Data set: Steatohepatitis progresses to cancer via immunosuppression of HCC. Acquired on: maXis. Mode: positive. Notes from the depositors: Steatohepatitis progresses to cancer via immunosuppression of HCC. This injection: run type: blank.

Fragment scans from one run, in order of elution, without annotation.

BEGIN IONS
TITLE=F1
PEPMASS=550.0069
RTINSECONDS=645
95.012 10
115.957 36
133.968 21
200.125 17
231.030 12
247.930 14
261.035 10
299.065 15
355.203 11
411.940 19
430.085 12
525.994 15
526.107 10
526.506 13
526.996 100
527.510 19
528.935 13
537.991 15
538.508 20
547.487 16
548.366 16
548.432 13
END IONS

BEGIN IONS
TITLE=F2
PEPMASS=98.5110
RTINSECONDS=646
77.996 24
82.995 5
86.006 18
87.003 100
87.047 6
88.004 11
96.009 59
END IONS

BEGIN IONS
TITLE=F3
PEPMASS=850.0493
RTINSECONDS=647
138.053 26
156.042 9
166.129 9
184.085 9
261.892 8
351.170 9
411.361 9
412.169 8
420.923 10
487.096 9
675.991 10
687.299 9
706.453 12
746.752 9
790.978 9
808.005 100
809.001 34
811.608 9
827.482 9
847.286 9
848.466 11
850.042 53
END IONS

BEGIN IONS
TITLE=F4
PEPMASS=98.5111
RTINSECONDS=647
77.997 20
86.006 15
87.003 100
88.005 8
90.945 4
95.011 6
96.008 90
97.002 9
END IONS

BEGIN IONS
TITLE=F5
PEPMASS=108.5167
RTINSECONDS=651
74.935 4
76.994 5
77.998 11
80.938 9
81.999 7
86.005 45
87.003 100
88.953 5
90.904 4
95.010 13
96.009 57
98.014 6
98.897 5
98.931 5
98.949 8
99.944 5
105.014 6
END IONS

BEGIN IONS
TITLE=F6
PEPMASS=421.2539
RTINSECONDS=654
123.081 15
179.052 19
283.148 12
334.148 12
336.167 25
337.177 12
339.201 27
355.195 17
357.214 91
358.216 19
374.224 18
375.217 100
376.224 54
380.227 17
382.227 12
389.228 20
393.226 27
398.235 30
400.231 24
401.166 15
418.419 16
419.443 17
END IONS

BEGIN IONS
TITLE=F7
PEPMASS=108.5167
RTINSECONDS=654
77.998 13
80.937 33
81.996 9
86.004 34
86.059 10
86.117 9
87.004 100
88.005 9
90.901 4
90.944 9
94.061 7
95.008 24
96.008 70
97.009 9
98.012 22
98.950 24
102.125 4
105.015 9
106.957 6
106.990 8
END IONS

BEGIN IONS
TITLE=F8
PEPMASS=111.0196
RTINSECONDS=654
77.998 12
87.003 100
88.003 10
96.008 69
97.008 12
99.012 33
99.949 5
105.014 8
106.013 8
108.019 9
109.020 4
END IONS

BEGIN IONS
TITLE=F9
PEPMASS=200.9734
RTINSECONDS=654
114.955 40
115.056 15
116.976 30
128.951 23
130.958 14
148.975 19
150.976 50
155.978 53
159.942 28
159.970 100
160.962 19
167.036 17
167.992 16
177.978 70
178.961 35
182.962 26
189.990 16
194.967 27
195.970 15
195.998 30
196.969 28
200.972 40
END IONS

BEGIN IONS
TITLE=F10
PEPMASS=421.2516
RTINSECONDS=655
142.013 11
165.033 17
168.997 12
250.067 11
268.090 10
335.152 9
337.192 12
339.199 14
353.182 10
355.198 23
357.215 29
358.211 14
359.219 13
375.224 100
376.219 14
377.211 17
393.238 17
398.248 16
399.231 13
419.309 10
419.337 16
419.437 24
END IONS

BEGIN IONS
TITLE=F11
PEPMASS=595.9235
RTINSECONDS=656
85.100 9
89.058 20
133.084 12
144.077 7
221.140 10
252.167 6
294.688 6
311.292 6
333.200 10
347.723 8
378.313 6
459.296 7
584.927 20
585.438 43
585.931 20
587.411 41
587.906 19
588.410 10
593.446 39
593.500 7
593.949 46
595.921 100
END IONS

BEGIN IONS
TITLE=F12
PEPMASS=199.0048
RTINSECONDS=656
107.951 11
115.977 17
128.952 38
129.984 11
130.953 8
133.967 9
141.934 10
148.976 67
156.968 14
157.971 9
158.924 9
158.973 21
160.002 11
174.963 18
175.951 11
175.984 19
176.940 10
176.971 26
177.949 15
189.008 10
196.025 15
199.004 100
END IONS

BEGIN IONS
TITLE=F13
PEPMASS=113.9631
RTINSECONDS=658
80.932 1
90.946 23
91.000 13
92.000 2
92.123 2
100.004 19
100.942 4
101.007 1
101.939 2
102.008 2
103.009 3
103.946 2
104.009 3
108.962 6
111.017 2
111.965 1
113.963 100
END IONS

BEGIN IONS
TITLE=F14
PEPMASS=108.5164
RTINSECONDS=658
76.999 6
77.999 21
80.939 10
86.006 46
87.003 100
87.053 7
95.008 7
96.008 77
96.059 7
97.948 5
98.948 20
99.949 10
100.063 4
105.013 8
END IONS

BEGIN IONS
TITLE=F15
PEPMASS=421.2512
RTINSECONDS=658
137.085 10
167.064 10
173.010 10
177.886 9
189.001 9
225.789 9
266.285 10
290.888 9
297.115 11
339.194 10
353.179 12
355.195 71
357.206 100
358.210 21
375.221 74
376.218 18
378.215 12
393.225 16
395.234 12
398.231 29
400.224 11
419.424 10
END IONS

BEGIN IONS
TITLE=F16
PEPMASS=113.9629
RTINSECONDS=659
81.994 5
90.108 2
90.947 46
91.000 13
92.000 3
100.005 11
100.945 5
108.956 8
111.017 3
112.007 2
113.963 100
END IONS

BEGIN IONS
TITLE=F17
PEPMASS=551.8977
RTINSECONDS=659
89.057 24
133.086 23
133.969 10
134.091 8
177.115 11
355.071 9
406.251 13
417.246 9
417.742 16
485.352 8
525.303 8
526.991 21
527.499 11
538.518 10
540.905 33
541.405 14
541.919 8
543.386 37
543.887 27
549.416 30
549.921 13
551.894 100
END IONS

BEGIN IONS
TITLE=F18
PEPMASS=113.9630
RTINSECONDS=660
89.999 1
90.946 28
90.980 2
91.000 15
99.006 5
100.004 1
100.943 10
101.005 3
102.008 5
102.930 2
103.008 4
104.010 4
107.955 2
108.957 6
109.010 2
110.015 1
113.962 100
END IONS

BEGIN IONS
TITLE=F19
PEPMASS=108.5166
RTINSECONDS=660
77.998 20
80.937 14
82.996 14
86.003 13
87.004 100
87.039 6
95.011 30
96.008 34
98.012 6
98.951 21
END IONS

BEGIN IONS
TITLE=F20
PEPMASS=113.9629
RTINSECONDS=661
81.996 2
83.058 2
89.949 3
90.946 19
91.000 23
91.998 3
99.953 1
100.008 5
100.942 7
101.009 3
102.010 2
103.009 9
104.010 3
108.958 7
111.019 2
113.963 100
END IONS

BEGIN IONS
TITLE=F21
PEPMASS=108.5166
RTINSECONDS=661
80.939 76
86.007 20
87.004 100
89.941 9
95.012 23
96.008 100
98.012 23
98.947 67
99.012 14
99.946 15
102.944 11
END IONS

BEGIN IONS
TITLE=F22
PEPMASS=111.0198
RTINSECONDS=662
77.997 11
87.003 100
88.004 4
96.008 55
97.009 11
99.012 49
100.012 6
105.014 7
106.014 4
END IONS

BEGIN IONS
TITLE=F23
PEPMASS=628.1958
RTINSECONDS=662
223.066 68
224.061 17
225.048 57
226.048 18
267.001 15
281.051 21
283.031 18
285.012 40
286.010 16
297.084 25
299.062 57
300.063 12
301.057 13
355.072 89
356.071 30
357.073 12
359.034 13
371.102 100
372.102 35
373.102 22
445.120 20
446.118 11
END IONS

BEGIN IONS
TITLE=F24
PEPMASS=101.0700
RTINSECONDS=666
88.999 10
90.001 20
98.005 26
101.069 100
END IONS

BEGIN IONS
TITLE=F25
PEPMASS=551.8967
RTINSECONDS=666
85.098 18
89.059 40
115.960 25
133.086 47
177.112 16
224.059 18
298.170 18
371.102 19
377.223 16
417.239 24
526.997 83
527.499 19
527.994 26
540.909 42
541.405 25
543.385 94
543.848 22
543.883 65
549.423 35
549.915 23
550.373 15
551.894 100
END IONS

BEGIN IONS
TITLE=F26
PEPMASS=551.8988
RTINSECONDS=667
115.958 31
133.086 24
210.953 16
223.062 16
298.349 19
309.190 17
417.260 14
417.748 17
524.497 18
526.993 100
527.481 15
527.997 19
529.804 17
532.400 14
540.900 68
541.418 30
541.913 21
543.381 35
543.893 26
544.379 22
549.414 45
551.899 91
END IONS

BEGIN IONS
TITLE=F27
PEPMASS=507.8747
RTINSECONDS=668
85.101 28
89.057 27
133.086 38
144.073 20
166.953 21
194.939 26
212.956 20
298.175 30
305.283 22
347.927 20
358.275 31
370.741 21
373.216 37
423.257 21
443.319 20
448.241 20
496.880 25
499.365 100
499.855 46
504.696 20
505.354 23
505.435 23
END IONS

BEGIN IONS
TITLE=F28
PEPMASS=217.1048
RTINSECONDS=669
80.947 11
109.104 16
133.928 66
135.926 38
149.999 15
150.943 20
150.986 10
151.940 43
158.998 12
169.955 13
171.994 19
172.012 14
174.956 31
176.956 13
189.973 11
191.000 11
192.020 12
192.938 15
192.968 33
199.866 16
205.076 12
217.108 100
END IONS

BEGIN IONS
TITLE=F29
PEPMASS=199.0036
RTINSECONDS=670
96.064 6
113.984 7
118.932 7
126.963 13
128.949 5
130.970 18
131.970 11
148.978 100
152.999 6
155.976 6
157.077 8
157.935 8
157.975 11
175.966 6
175.982 15
176.961 18
188.986 6
192.012 7
193.991 6
194.969 7
195.965 6
199.004 81
END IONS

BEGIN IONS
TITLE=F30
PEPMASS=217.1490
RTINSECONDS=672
89.962 23
108.955 26
124.969 16
141.001 26
142.977 16
151.938 100
152.989 19
156.994 17
157.994 34
166.987 17
168.006 19
169.948 16
173.013 24
174.953 30
178.109 26
193.005 20
196.034 16
205.137 24
206.142 65
214.147 19
215.151 30
215.190 16
END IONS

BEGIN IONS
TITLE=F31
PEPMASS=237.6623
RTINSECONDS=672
90.973 16
108.956 66
113.964 18
116.957 16
134.977 20
144.959 17
145.989 16
168.005 18
170.021 20
171.997 16
173.987 19
174.022 17
197.140 15
200.038 16
206.142 74
214.138 25
215.148 54
217.149 100
218.153 20
224.072 16
225.154 19
226.153 68
END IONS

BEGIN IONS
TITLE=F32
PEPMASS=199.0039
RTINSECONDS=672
115.950 11
127.070 10
130.967 18
132.960 9
148.976 43
149.973 11
150.981 14
151.977 15
155.975 12
156.030 10
157.935 12
157.971 9
158.943 11
158.975 10
169.941 10
172.983 15
175.984 22
176.955 18
188.000 9
192.995 10
194.967 10
199.004 100
END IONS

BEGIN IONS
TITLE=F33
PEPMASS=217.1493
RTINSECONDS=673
89.959 50
108.959 67
108.972 54
127.980 43
128.961 100
133.925 71
149.977 43
151.936 63
154.987 44
158.996 58
159.973 84
168.011 50
171.015 46
174.957 83
177.097 40
181.998 36
186.022 58
192.969 38
205.145 41
206.139 50
214.799 46
215.148 66
END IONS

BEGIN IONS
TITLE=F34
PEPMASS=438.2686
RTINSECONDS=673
186.023 5
298.149 4
392.260 6
394.265 8
408.270 15
409.267 8
410.274 100
411.276 20
412.275 7
436.236 14
438.271 89
END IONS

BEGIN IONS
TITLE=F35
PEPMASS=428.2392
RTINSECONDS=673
126.087 3
167.075 3
172.004 3
234.931 3
308.989 4
314.125 3
339.341 3
343.107 3
343.815 3
381.883 3
386.238 3
388.223 4
395.270 11
408.259 3
410.273 9
411.282 3
418.319 3
426.216 4
426.246 8
426.336 4
426.427 3
428.240 100
END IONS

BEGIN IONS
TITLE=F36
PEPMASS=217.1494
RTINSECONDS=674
89.963 19
92.901 18
108.955 20
115.924 18
127.977 24
133.926 100
135.932 27
145.989 23
147.074 23
151.938 34
152.024 20
158.009 23
173.015 18
174.957 39
175.958 20
186.020 28
192.961 21
193.001 47
205.144 20
206.125 39
206.141 43
215.136 22
END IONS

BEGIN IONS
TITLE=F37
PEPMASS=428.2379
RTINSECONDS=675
88.020 6
101.065 7
136.928 7
147.051 7
159.000 6
160.989 6
189.996 6
195.086 9
231.889 8
238.087 10
263.168 8
306.121 8
335.299 8
337.322 10
366.255 10
395.887 7
402.288 10
410.271 22
411.271 11
425.456 7
426.249 24
428.238 100
END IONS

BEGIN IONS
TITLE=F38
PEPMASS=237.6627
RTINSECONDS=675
108.958 28
116.969 11
139.987 12
149.984 9
157.977 7
158.012 13
184.041 7
194.023 9
197.134 10
205.778 10
205.848 9
206.142 37
210.062 12
215.148 33
216.156 16
217.150 100
221.281 7
223.061 7
226.152 21
227.167 10
236.074 8
236.140 7
END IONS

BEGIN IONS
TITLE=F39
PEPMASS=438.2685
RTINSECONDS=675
101.068 6
109.101 6
127.979 6
137.132 5
140.968 4
158.076 6
174.006 6
210.057 6
237.099 6
248.072 6
279.136 5
392.268 14
406.255 6
407.324 5
408.251 15
410.273 100
411.282 32
422.259 5
435.291 5
436.235 15
436.346 5
438.271 96
END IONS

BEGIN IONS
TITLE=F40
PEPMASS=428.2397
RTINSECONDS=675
97.103 4
132.086 4
132.997 4
142.962 4
231.145 4
234.919 4
251.079 4
258.818 4
266.075 5
282.909 4
319.162 4
323.774 4
395.266 10
408.254 8
410.274 7
410.495 5
419.876 5
426.255 6
426.290 4
426.341 4
426.397 8
428.239 100
END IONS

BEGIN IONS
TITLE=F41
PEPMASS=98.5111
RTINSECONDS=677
77.994 7
87.002 99
89.000 6
90.946 7
95.011 12
96.008 100
END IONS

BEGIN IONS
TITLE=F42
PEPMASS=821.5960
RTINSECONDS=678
133.083 5
155.086 2
178.118 3
184.078 5
234.940 2
235.240 2
316.138 2
437.874 2
441.273 2
465.145 2
533.154 2
557.392 2
636.303 2
637.166 2
640.105 2
690.179 2
783.860 2
817.646 14
818.659 4
819.020 2
819.606 3
821.599 100
END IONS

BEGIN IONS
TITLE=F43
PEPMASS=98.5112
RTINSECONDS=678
77.997 21
86.088 10
87.003 100
88.009 14
88.049 10
96.008 68
97.009 8
END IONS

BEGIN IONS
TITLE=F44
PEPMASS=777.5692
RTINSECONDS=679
90.062 2
133.085 2
145.074 2
184.072 2
191.130 1
269.191 1
299.058 1
323.179 1
411.182 2
444.932 1
478.874 1
559.053 1
685.364 1
694.005 3
745.680 1
754.127 2
773.610 6
774.628 2
775.388 2
775.547 1
775.614 1
777.571 100
END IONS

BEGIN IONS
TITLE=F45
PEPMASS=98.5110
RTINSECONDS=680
77.998 5
80.938 16
82.996 18
86.006 8
87.003 100
87.091 9
88.003 34
90.954 7
96.008 90
END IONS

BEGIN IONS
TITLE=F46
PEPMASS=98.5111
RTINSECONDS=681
86.005 23
87.003 94
91.010 10
95.011 24
96.008 100
96.124 4
97.008 10
END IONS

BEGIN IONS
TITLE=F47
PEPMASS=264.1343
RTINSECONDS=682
96.092 12
118.945 15
149.136 13
152.964 16
154.975 12
164.963 27
166.978 100
167.981 23
168.965 12
170.975 11
182.972 11
182.994 12
184.998 20
194.969 21
196.972 30
198.962 15
202.968 16
212.983 41
217.990 27
221.981 15
238.000 12
262.246 12
END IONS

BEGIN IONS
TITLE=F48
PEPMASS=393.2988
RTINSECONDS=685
113.130 5
149.023 57
150.026 5
167.035 13
393.298 100
END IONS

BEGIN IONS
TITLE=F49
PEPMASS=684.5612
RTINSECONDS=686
85.102 6
89.059 11
127.145 5
133.084 8
175.045 9
177.117 6
189.094 5
220.920 8
241.898 7
326.958 6
400.266 7
439.067 6
485.830 5
604.542 8
608.394 9
639.994 9
647.331 5
665.570 6
667.538 17
682.519 6
682.546 6
684.559 100
END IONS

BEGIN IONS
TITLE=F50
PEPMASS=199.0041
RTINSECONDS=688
114.941 5
115.919 16
134.956 26
139.009 16
148.897 15
148.977 100
150.983 9
151.191 7
151.970 12
152.966 13
157.937 16
158.974 45
167.088 10
175.985 9
176.972 8
199.007 81
END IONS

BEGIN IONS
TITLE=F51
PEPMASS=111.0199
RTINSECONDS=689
77.997 10
78.998 4
87.003 100
88.004 11
90.005 4
96.009 63
97.008 17
98.007 5
99.012 48
100.012 12
100.947 9
101.010 5
105.012 5
106.015 14
108.015 12
109.019 5
END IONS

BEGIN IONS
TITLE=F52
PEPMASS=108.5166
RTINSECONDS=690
77.999 15
80.938 100
82.994 16
86.005 60
87.004 49
88.002 11
88.949 20
95.012 39
96.010 13
98.013 51
98.949 97
END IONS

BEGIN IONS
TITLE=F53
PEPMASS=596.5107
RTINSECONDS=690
89.058 9
133.085 9
141.166 9
177.117 13
179.125 5
239.098 7
311.296 11
336.138 5
341.345 8
435.314 6
552.107 6
559.860 5
565.529 5
579.484 54
580.486 18
581.473 6
593.436 8
593.479 6
594.440 7
594.501 8
594.921 11
596.510 100
END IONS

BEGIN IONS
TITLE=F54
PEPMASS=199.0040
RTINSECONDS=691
112.951 5
114.980 6
131.972 14
132.993 6
133.977 5
139.077 6
146.974 5
148.980 33
150.976 4
153.978 6
156.983 7
158.923 7
158.972 10
174.972 6
176.962 13
177.004 4
177.957 4
182.962 8
192.997 6
193.996 7
195.990 6
199.003 100
END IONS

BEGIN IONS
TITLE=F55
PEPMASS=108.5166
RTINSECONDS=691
78.000 22
80.939 54
86.006 44
87.003 100
95.012 65
96.007 72
98.010 19
98.949 66
105.013 26
END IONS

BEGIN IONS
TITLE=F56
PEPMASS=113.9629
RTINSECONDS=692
90.946 27
91.000 43
97.967 3
99.006 14
100.005 4
100.939 4
102.005 6
103.007 13
103.961 7
104.112 3
107.023 6
107.980 5
110.017 5
113.963 100
END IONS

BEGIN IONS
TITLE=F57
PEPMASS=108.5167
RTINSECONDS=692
77.996 16
80.936 36
82.995 20
86.008 68
87.004 79
90.903 18
95.011 47
96.009 80
98.948 100
END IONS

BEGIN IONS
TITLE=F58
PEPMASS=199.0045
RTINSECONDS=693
105.044 8
113.960 6
128.947 7
130.971 8
132.996 11
134.961 6
148.977 27
155.976 10
157.937 6
158.971 9
159.929 7
159.969 6
160.974 9
174.929 8
174.961 7
175.949 8
176.014 6
176.967 11
188.121 7
194.937 7
195.974 7
199.003 100
END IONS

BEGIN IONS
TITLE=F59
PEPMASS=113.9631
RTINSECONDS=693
90.945 43
91.000 37
100.005 15
100.941 4
102.010 23
103.008 16
113.963 100
END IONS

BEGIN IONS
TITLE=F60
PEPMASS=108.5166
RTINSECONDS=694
80.938 36
82.992 12
86.007 24
87.003 51
89.904 11
95.012 81
96.010 98
98.010 29
98.948 100
99.037 8
100.013 17
105.022 29
106.015 19
END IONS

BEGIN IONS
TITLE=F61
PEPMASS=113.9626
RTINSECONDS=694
90.946 40
90.978 12
91.000 35
95.052 16
100.004 22
100.937 13
101.002 19
102.007 23
103.011 22
107.939 11
108.959 7
111.016 12
113.962 100
END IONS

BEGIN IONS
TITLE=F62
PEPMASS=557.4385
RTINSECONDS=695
99.078 2
125.956 3
143.106 2
211.201 2
232.877 2
355.076 2
367.371 2
368.849 2
410.095 2
421.767 3
528.958 3
537.458 2
541.428 2
545.503 3
552.850 2
554.355 2
554.441 4
554.495 4
554.588 3
555.339 2
555.394 15
557.440 100
END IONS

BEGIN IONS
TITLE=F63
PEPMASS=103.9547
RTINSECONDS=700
91.988 100
93.947 50
98.950 68
102.047 37
END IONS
